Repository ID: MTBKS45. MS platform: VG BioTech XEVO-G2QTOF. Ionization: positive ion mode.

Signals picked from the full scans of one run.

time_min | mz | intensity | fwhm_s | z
0.82 | 548.727 | 3.5e2 | 1 | -
0.82 | 966.528 | 3.5e2 | 1 | -
0.82 | 884.531 | 3.2e2 | 1 | -
0.82 | 756.578 | 3.0e2 | 2 | -
0.82 | 1089.479 | 2.9e2 | 0 | 1
0.82 | 718.609 | 5.1e2 | 1 | -
0.82 | 634.660 | 4.5e2 | 1 | -
0.82 | 800.575 | 4.0e2 | 1 | -
0.83 | 718.619 | 4.3e2 | 1 | -
0.83 | 504.910 | 3.3e2 | 1 | -
0.83 | 588.873 | 6.2e2 | 1 | -
0.83 | 298.810 | 3.9e2 | 1 | -
0.83 | 716.613 | 5.8e2 | 1 | -
0.83 | 601.763 | 4.6e2 | 1 | -
0.83 | 466.729 | 3.8e2 | 1 | -
0.83 | 130.088 | 2.7e2 | 1 | -
0.83 | 349.881 | 6.5e2 | 1 | -
0.83 | 195.064 | 3.6e2 | 3 | -
0.83 | 802.571 | 3.1e2 | 0 | -
0.83 | 754.803 | 2.8e2 | 1 | -
0.83 | 376.895 | 5.0e2 | 1 | -
0.84 | 586.864 | 5.1e2 | 1 | -
0.84 | 382.774 | 3.3e2 | 1 | -
0.84 | 603.765 | 2.9e2 | 1 | -
0.84 | 420.728 | 2.8e2 | 1 | -
0.84 | 424.919 | 4.5e2 | 1 | -
0.84 | 419.954 | 4.0e2 | 2 | -
0.84 | 508.879 | 3.2e2 | 1 | -
0.84 | 298.815 | 2.7e2 | 1 | -
0.84 | 280.817 | 5.1e2 | 1 | -
0.84 | 183.961 | 5.1e2 | 2 | -
0.84 | 394.026 | 4.4e2 | 1 | -
0.84 | 376.898 | 4.1e2 | 1 | -
0.84 | 294.933 | 3.9e2 | 1 | -
0.84 | 554.662 | 3.5e2 | 1 | -
0.84 | 151.952 | 3.3e2 | 1 | -
0.84 | 450.739 | 2.9e2 | 1 | -
0.84 | 335.993 | 2.8e2 | 1 | -
0.84 | 463.094 | 6.5e2 | 1 | -
0.84 | 280.820 | 5.7e2 | 1 | -
0.84 | 282.820 | 4.4e2 | 1 | -
0.84 | 308.948 | 3.0e2 | 1 | -
0.84 | 532.701 | 3.3e2 | 1 | -
0.85 | 519.019 | 3.2e2 | 1 | -
0.85 | 386.748 | 3.1e2 | 1 | -
0.85 | 210.972 | 6.5e2 | 2 | -
0.85 | 392.998 | 6.2e2 | 1 | -
0.85 | 112.896 | 5.8e2 | 1 | -
0.85 | 421.042 | 5.4e2 | 1 | -
0.85 | 355.850 | 3.6e2 | 1 | -
0.85 | 219.025 | 2.7e2 | 1 | -
0.85 | 435.055 | 5.7e2 | 1 | -
0.85 | 365.989 | 5.3e2 | 1 | -
0.85 | 324.964 | 4.6e2 | 1 | -
0.85 | 247.912 | 4.7e2 | 1 | -
0.85 | 396.877 | 4.5e2 | 1 | -
0.85 | 407.018 | 4.2e2 | 1 | -
0.85 | 286.785 | 3.7e2 | 1 | -
0.85 | 259.986 | 2.8e2 | 1 | -
0.86 | 223.989 | 4.9e2 | 1 | -
0.86 | 349.233 | 4.5e2 | 1 | -
0.86 | 209.959 | 4.0e2 | 1 | -
0.86 | 397.101 | 3.0e2 | 1 | -
0.86 | 383.846 | 4.8e2 | 1 | -
0.86 | 184.070 | 3.4e2 | 1 | -
0.86 | 494.857 | 2.9e2 | 1 | -
0.86 | 297.066 | 2.8e2 | 1 | -
0.86 | 398.876 | 2.8e2 | 1 | -
0.86 | 116.071 | 6.5e2 | 3 | -
0.86 | 358.925 | 4.2e2 | 1 | -
0.86 | 298.068 | 3.4e2 | 1 | -
0.86 | 348.785 | 6.6e2 | 1 | -
0.86 | 484.935 | 5.8e2 | 1 | -
0.86 | 157.108 | 5.0e2 | 2 | -
0.86 | 156.077 | 4.8e2 | 2 | -
0.86 | 186.036 | 4.9e2 | 1 | -
0.86 | 582.692 | 3.7e2 | 1 | -
0.86 | 484.712 | 3.4e2 | 2 | -
0.87 | 411.779 | 5.8e2 | 1 | -
0.87 | 171.015 | 5.6e2 | 2 | -
0.87 | 134.045 | 5.5e2 | 1 | -
0.87 | 106.051 | 3.1e2 | 2 | -
0.87 | 114.892 | 2.9e2 | 1 | -
0.87 | 176.890 | 2.8e2 | 1 | -
0.87 | 313.803 | 6.1e2 | 1 | -
0.87 | 312.830 | 5.2e2 | 1 | -
0.87 | 449.734 | 4.7e2 | 1 | -
0.87 | 176.895 | 4.7e2 | 3 | -
0.87 | 224.986 | 4.1e2 | 1 | -
0.87 | 348.771 | 3.0e2 | 1 | -
0.87 | 148.080 | 5.5e2 | 2 | -
0.87 | 240.867 | 5.0e2 | 1 | -
0.87 | 376.795 | 3.6e2 | 1 | -
0.87 | 550.688 | 3.4e2 | 1 | -
0.88 | 449.727 | 3.0e2 | 1 | -
0.88 | 323.941 | 3.8e2 | 1 | -
0.88 | 133.063 | 3.6e2 | 1 | -
0.88 | 176.114 | 5.4e2 | 1 | -
0.88 | 139.912 | 4.7e2 | 2 | -
0.88 | 349.001 | 3.7e2 | 1 | -
